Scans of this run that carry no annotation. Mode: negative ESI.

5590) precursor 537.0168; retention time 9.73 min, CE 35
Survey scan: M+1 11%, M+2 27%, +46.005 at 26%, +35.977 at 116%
61.988 / 62
112.985 / 29
129.975 / 40
316.983 / 21
340.983 / 26
352.982 / 81
366.980 / 33
372.989 / 100
392.995 / 60
413.001 / 22

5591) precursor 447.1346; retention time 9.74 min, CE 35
61.988 / 19
146.961 / 21
174.956 / 83
175.969 / 10
242.943 / 19
302.986 / 10
311.168 / 100
322.992 / 14
342.980 / 11
447.134 / 34

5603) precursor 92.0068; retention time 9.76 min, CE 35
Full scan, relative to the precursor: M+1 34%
65.312 / 95
76.851 / 91
79.888 / 100

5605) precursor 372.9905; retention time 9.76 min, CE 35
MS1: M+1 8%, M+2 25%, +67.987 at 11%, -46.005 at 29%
61.988 / 9
228.989 / 23
248.996 / 19
266.986 / 43
269.002 / 12
299.141 / 48
304.984 / 9
327.173 / 100
332.977 / 38
352.985 / 14

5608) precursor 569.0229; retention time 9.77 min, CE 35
61.988 / 38
314.987 / 22
328.983 / 23
364.983 / 100
378.982 / 22
384.988 / 58
402.981 / 29
404.995 / 63
425.002 / 33
445.007 / 23

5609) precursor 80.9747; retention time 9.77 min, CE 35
58.236 / 98
59.557 / 88
76.510 / 100

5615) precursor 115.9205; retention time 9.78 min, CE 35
52.924 / 8
97.051 / 9
99.925 / 100
115.920 / 54

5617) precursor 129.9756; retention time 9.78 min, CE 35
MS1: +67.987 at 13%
61.988 / 100

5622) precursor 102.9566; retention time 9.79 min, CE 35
54.135 / 72
56.770 / 67
59.421 / 74
62.433 / 68
68.055 / 100
72.821 / 69
74.961 / 79
75.851 / 68
84.196 / 67
93.612 / 69

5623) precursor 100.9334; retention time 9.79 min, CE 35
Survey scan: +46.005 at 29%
51.999 / 100
53.311 / 90
58.242 / 84
67.315 / 90
78.317 / 88
82.795 / 91
88.655 / 83

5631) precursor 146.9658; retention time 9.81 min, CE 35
61.988 / 100

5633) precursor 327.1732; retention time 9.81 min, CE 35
61.988 / 27
62.964 / 12
78.959 / 24
102.948 / 60
146.938 / 56
185.008 / 43
191.946 / 18
242.986 / 51
299.141 / 34
327.175 / 100

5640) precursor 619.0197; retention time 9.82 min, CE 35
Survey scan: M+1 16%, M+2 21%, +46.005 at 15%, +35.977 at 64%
61.988 / 32
255.232 / 14
364.983 / 35
414.979 / 100
428.976 / 14
434.985 / 78
454.991 / 58
474.997 / 40
495.004 / 14
518.993 / 10

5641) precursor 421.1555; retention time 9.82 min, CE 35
235.728 / 25
253.218 / 28
266.987 / 40
314.987 / 56
316.983 / 54
340.983 / 49
356.085 / 26
374.245 / 81
375.248 / 100

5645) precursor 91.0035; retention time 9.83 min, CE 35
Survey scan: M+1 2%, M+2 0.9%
51.327 / 78
51.596 / 90
53.942 / 79
54.349 / 82
62.557 / 92
73.250 / 76
77.105 / 100
79.649 / 84

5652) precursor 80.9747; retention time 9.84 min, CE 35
50.788 / 90
54.082 / 91
61.372 / 100
62.013 / 87

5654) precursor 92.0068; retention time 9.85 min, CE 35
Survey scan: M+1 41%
51.959 / 100
53.762 / 95

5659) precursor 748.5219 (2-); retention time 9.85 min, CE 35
152.995 / 11
253.217 / 42
254.220 / 25
255.233 / 25
256.236 / 15
281.249 / 51
282.252 / 35
283.265 / 14
284.268 / 9
748.520 / 100

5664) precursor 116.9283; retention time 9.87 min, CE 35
55.984 / 5
59.013 / 5
69.944 / 4
73.029 / 6
99.925 / 100
100.925 / 6
115.151 / 5
116.928 / 63

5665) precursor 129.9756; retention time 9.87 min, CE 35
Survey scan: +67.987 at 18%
61.988 / 100

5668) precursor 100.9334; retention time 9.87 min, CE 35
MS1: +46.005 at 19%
52.132 / 98
56.658 / 100
59.649 / 89
61.383 / 100
61.604 / 96
69.953 / 85
98.168 / 94
98.224 / 92

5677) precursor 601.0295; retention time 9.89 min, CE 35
61.988 / 63
326.986 / 32
340.983 / 41
364.981 / 27
374.988 / 24
376.982 / 80
390.978 / 27
396.989 / 100
416.995 / 82
437.000 / 46

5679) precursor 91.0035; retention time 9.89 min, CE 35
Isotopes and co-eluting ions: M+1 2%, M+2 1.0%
50.282 / 100
51.248 / 91
52.295 / 76
55.225 / 82
56.021 / 73
71.578 / 75
75.152 / 82
77.943 / 77
85.418 / 84

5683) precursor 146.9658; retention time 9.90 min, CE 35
61.988 / 100

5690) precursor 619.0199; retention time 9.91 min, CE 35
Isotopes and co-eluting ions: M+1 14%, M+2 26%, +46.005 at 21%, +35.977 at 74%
61.988 / 53
112.985 / 16
255.233 / 30
364.983 / 25
414.978 / 100
434.987 / 87
454.992 / 70
472.983 / 20
474.998 / 46
495.005 / 20

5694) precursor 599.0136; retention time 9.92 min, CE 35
61.988 / 68
149.991 / 27
346.992 / 26
364.983 / 43
392.977 / 37
402.980 / 28
414.979 / 100
434.987 / 58
454.992 / 55
475.000 / 31

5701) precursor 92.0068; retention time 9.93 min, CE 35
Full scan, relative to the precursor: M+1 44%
53.937 / 94
64.582 / 89
66.620 / 88
67.453 / 89
67.874 / 93
69.620 / 93
72.693 / 100
74.027 / 93

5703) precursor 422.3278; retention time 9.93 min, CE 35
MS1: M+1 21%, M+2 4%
51.990 / 23
90.063 / 21
155.027 / 24
216.989 / 27
266.985 / 44
274.993 / 21
278.987 / 100
298.992 / 70
316.981 / 27
382.975 / 29

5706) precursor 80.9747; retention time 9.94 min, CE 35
50.297 / 97
53.250 / 88
61.568 / 100
72.641 / 94
78.508 / 95

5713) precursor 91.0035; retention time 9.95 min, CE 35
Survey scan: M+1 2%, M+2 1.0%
53.472 / 74
62.776 / 80
64.491 / 72
67.560 / 100
71.433 / 82
73.712 / 80
75.697 / 92
86.911 / 97

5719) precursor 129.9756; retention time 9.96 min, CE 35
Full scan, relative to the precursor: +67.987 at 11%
61.988 / 100

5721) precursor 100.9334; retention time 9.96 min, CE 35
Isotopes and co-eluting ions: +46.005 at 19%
51.997 / 95
64.201 / 88
64.618 / 96
77.497 / 88
83.658 / 100

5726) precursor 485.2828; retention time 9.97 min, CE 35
61.988 / 2
78.959 / 1
266.985 / 1
290.985 / 1
328.983 / 1
340.982 / 2
360.989 / 2
378.978 / 2
444.970 / 2
485.282 / 100

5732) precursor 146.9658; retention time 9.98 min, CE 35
61.988 / 100

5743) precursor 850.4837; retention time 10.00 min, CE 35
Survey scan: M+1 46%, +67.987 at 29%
112.985 / 5
253.217 / 100
281.249 / 38
714.508 / 46
782.494 / 8

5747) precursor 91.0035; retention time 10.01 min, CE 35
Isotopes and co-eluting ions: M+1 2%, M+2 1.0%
50.949 / 83
51.190 / 100
66.341 / 89
69.115 / 91

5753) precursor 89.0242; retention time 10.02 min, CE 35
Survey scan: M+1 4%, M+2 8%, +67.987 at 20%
55.229 / 16
58.685 / 20
89.024 / 100

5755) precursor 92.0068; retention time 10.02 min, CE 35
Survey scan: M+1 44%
52.006 / 100
53.476 / 92
54.937 / 85
81.836 / 77
83.085 / 82

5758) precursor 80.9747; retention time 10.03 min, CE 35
66.542 / 98
66.868 / 100
68.954 / 89
75.543 / 84
76.216 / 93

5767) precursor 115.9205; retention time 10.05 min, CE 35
71.361 / 7
71.961 / 8
89.588 / 7
98.695 / 8
99.925 / 100
102.520 / 6
109.547 / 7
115.920 / 74

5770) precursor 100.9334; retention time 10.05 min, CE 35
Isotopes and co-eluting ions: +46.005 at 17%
58.057 / 93
62.924 / 90
70.047 / 95
98.998 / 100

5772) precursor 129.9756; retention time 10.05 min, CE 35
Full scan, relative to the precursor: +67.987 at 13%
61.988 / 100

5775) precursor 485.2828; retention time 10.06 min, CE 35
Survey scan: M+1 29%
60.901 / 1
61.988 / 1
159.987 / 1
303.972 / 1
328.983 / 1
378.978 / 2
437.167 / 1
469.251 / 2
470.257 / 1
485.283 / 100

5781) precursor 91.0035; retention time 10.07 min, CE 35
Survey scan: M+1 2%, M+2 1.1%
74.589 / 79
76.043 / 100
82.327 / 92
89.073 / 86

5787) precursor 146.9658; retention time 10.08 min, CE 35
61.988 / 100

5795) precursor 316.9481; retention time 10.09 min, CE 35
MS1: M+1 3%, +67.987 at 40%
112.985 / 100
229.159 / 22
270.186 / 5

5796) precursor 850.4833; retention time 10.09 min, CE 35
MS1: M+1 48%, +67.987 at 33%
253.217 / 100
281.248 / 45
714.508 / 47
782.496 / 11

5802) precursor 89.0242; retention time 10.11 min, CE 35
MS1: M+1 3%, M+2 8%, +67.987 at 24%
51.513 / 14
58.479 / 15
64.127 / 14
69.270 / 15
89.024 / 100

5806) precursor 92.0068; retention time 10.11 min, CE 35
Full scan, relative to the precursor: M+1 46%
55.495 / 91
56.566 / 93
75.112 / 100
82.007 / 84
84.265 / 89

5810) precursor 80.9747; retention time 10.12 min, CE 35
56.464 / 94
73.268 / 100

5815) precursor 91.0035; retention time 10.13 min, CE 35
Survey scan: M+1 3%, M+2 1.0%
50.132 / 87
57.756 / 100
80.398 / 91
83.870 / 92

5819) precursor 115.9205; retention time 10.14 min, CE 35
61.317 / 8
61.491 / 8
69.692 / 7
89.758 / 6
99.926 / 100
115.920 / 77

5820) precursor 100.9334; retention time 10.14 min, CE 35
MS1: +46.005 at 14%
52.043 / 85
57.143 / 88
60.351 / 87
67.948 / 100
81.671 / 82
83.860 / 85
83.983 / 95

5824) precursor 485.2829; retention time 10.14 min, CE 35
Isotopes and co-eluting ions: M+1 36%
51.989 / 1
72.885 / 2
78.959 / 2
92.124 / 1
318.981 / 2
328.981 / 2
378.979 / 2
485.282 / 100

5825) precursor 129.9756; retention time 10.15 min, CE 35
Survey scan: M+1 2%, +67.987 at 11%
61.988 / 100

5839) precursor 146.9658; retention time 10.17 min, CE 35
61.988 / 100

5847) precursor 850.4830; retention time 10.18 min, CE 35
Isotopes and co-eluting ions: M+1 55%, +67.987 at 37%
112.985 / 5
253.217 / 100
281.248 / 42
714.508 / 48
782.495 / 12

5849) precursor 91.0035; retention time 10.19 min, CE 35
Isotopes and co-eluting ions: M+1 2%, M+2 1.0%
51.381 / 100
55.490 / 96
60.469 / 96
64.921 / 88

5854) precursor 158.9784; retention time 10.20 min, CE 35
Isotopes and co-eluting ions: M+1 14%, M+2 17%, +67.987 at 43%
68.995 / 16
86.993 / 10
91.981 / 6
92.893 / 6
102.988 / 100
130.983 / 67

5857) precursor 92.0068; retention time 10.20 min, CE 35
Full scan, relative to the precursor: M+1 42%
50.035 / 98
57.077 / 100
63.960 / 96
64.968 / 91
66.080 / 89
66.929 / 90
73.087 / 93
76.024 / 90
81.972 / 92
90.045 / 95

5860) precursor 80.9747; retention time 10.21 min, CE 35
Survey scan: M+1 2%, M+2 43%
52.066 / 81
55.011 / 90
55.591 / 98
56.128 / 97
57.419 / 100
71.953 / 81
76.524 / 82

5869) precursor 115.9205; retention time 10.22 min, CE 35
51.742 / 7
76.648 / 8
78.434 / 7
82.827 / 8
86.384 / 8
95.611 / 7
99.925 / 100
109.768 / 7
113.779 / 7
115.920 / 77

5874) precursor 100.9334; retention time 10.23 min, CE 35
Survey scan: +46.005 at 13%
62.831 / 98
73.175 / 100

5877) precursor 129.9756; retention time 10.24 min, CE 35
61.988 / 100

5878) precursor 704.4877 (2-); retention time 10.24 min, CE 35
59.014 / 15
196.038 / 8
253.217 / 14
254.220 / 4
255.233 / 75
269.212 / 100
269.248 / 6
452.278 / 23
704.485 / 79

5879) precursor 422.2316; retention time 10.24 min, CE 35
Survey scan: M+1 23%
55.075 / 6
61.988 / 10
67.004 / 7
79.028 / 8
98.026 / 7
187.106 / 7
225.186 / 100
278.986 / 30
298.992 / 21
422.232 / 14

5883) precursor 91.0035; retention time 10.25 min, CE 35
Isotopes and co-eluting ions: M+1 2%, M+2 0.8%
51.866 / 97
53.856 / 93
53.973 / 92
59.936 / 94
63.437 / 100
70.648 / 81

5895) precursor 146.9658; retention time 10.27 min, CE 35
61.988 / 100

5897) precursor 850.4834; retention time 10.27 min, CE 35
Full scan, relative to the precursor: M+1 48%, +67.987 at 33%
253.217 / 100
281.248 / 41
714.508 / 42
782.493 / 10

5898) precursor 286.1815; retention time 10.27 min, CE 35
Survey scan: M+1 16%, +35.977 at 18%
52.016 / 23
91.868 / 20
138.185 / 19
149.970 / 22
149.977 / 26
149.990 / 21
150.010 / 24
170.987 / 31
173.047 / 32
286.181 / 100

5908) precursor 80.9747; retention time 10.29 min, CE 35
54.063 / 100
64.011 / 95
66.779 / 88
67.138 / 85

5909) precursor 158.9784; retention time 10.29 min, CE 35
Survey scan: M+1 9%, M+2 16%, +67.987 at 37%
58.940 / 7
68.995 / 16
86.993 / 9
102.988 / 100
112.985 / 8
130.983 / 61

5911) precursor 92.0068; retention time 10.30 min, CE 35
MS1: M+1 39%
51.731 / 97
62.840 / 94
72.284 / 100

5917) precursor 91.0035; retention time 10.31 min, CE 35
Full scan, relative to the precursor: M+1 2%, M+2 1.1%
52.013 / 100
58.142 / 87
82.252 / 90
88.056 / 87

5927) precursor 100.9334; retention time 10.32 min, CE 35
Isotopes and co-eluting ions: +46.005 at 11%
54.197 / 100
56.774 / 93
58.374 / 92
58.826 / 98
69.768 / 90
70.117 / 96
71.795 / 89
74.211 / 92
86.787 / 86
87.221 / 92

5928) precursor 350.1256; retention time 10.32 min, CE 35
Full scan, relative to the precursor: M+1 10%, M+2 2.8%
61.988 / 7
96.960 / 43
265.148 / 100

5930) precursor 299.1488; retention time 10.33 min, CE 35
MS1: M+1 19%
183.012 / 9
184.015 / 14
185.008 / 59
185.017 / 8
186.015 / 5
299.146 / 100

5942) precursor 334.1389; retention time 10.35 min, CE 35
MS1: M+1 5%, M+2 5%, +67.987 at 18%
61.988 / 9
96.960 / 68
97.959 / 5
98.955 / 5
129.975 / 6
265.148 / 31
266.151 / 100
267.144 / 9

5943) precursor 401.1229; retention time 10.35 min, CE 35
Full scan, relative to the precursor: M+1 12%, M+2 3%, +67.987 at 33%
96.960 / 24
265.148 / 100
266.151 / 6
333.136 / 6

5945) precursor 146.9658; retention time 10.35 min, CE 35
61.988 / 100

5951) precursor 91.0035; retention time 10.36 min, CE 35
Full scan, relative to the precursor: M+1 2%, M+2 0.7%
54.001 / 97
56.143 / 97
57.827 / 100
66.058 / 88
73.648 / 87
74.265 / 80

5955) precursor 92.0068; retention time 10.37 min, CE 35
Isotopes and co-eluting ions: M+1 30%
82.849 / 94
89.825 / 100

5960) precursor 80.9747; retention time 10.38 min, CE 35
50.629 / 90
52.618 / 84
54.308 / 99
66.482 / 93
70.179 / 100
71.163 / 84
77.304 / 99

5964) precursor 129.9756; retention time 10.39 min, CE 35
61.988 / 100

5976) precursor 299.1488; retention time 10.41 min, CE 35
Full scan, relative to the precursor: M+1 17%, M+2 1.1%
183.012 / 10
184.015 / 15
185.008 / 59
185.017 / 9
186.016 / 6
299.149 / 100

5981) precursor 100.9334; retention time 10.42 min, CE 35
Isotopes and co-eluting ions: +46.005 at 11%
50.493 / 82
70.536 / 100
72.244 / 82
75.651 / 80
89.783 / 94
92.439 / 86

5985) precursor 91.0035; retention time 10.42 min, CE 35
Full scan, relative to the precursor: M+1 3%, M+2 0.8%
68.096 / 91
75.027 / 100
80.980 / 97

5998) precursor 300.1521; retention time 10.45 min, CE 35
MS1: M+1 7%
184.014 / 5
185.008 / 28
185.016 / 5
186.010 / 19
187.018 / 6
187.026 / 2
187.941 / 2
200.025 / 2
300.151 / 100

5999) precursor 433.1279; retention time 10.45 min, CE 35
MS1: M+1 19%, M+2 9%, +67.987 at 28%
297.153 / 100
298.156 / 7
365.140 / 5

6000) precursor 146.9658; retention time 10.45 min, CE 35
61.988 / 100

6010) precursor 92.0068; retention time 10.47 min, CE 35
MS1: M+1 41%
50.451 / 92
52.457 / 100
55.234 / 95
61.277 / 98
66.324 / 90
88.300 / 98
89.329 / 77

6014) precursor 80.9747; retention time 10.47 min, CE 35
50.042 / 77
50.072 / 77
51.984 / 100
56.941 / 79
58.006 / 77
58.966 / 84
60.989 / 86
68.993 / 85
70.038 / 80
77.882 / 78

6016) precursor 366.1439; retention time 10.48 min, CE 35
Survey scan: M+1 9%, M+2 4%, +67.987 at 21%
183.012 / 8
297.153 / 30
298.156 / 100
299.149 / 5

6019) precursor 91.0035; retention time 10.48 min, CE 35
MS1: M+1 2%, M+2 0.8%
51.087 / 93
52.154 / 94
73.652 / 99
81.631 / 100
87.560 / 94

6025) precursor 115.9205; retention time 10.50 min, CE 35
51.608 / 5
55.258 / 6
62.997 / 6
70.268 / 5
73.160 / 7
99.188 / 6
99.925 / 100
115.920 / 72

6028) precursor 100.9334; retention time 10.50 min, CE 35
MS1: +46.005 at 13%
51.284 / 79
68.888 / 96
69.133 / 100

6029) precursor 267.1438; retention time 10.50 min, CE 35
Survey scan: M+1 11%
96.960 / 41
98.956 / 100
98.964 / 22
100.933 / 9
164.131 / 6
207.786 / 6
223.207 / 50
267.141 / 52

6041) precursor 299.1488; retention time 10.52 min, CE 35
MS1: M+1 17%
183.012 / 8
184.015 / 12
185.008 / 49
185.017 / 6
186.016 / 14
299.150 / 100

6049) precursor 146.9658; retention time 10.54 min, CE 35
61.988 / 100

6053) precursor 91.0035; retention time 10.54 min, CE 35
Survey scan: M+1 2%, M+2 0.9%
71.986 / 94
77.884 / 97
80.322 / 100

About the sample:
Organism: Vibrio cholerae
Mass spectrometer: Thermo Fusion Orbitrap
Method: rp neg
Strain: N16961 background
Material: bacterial cells
Sample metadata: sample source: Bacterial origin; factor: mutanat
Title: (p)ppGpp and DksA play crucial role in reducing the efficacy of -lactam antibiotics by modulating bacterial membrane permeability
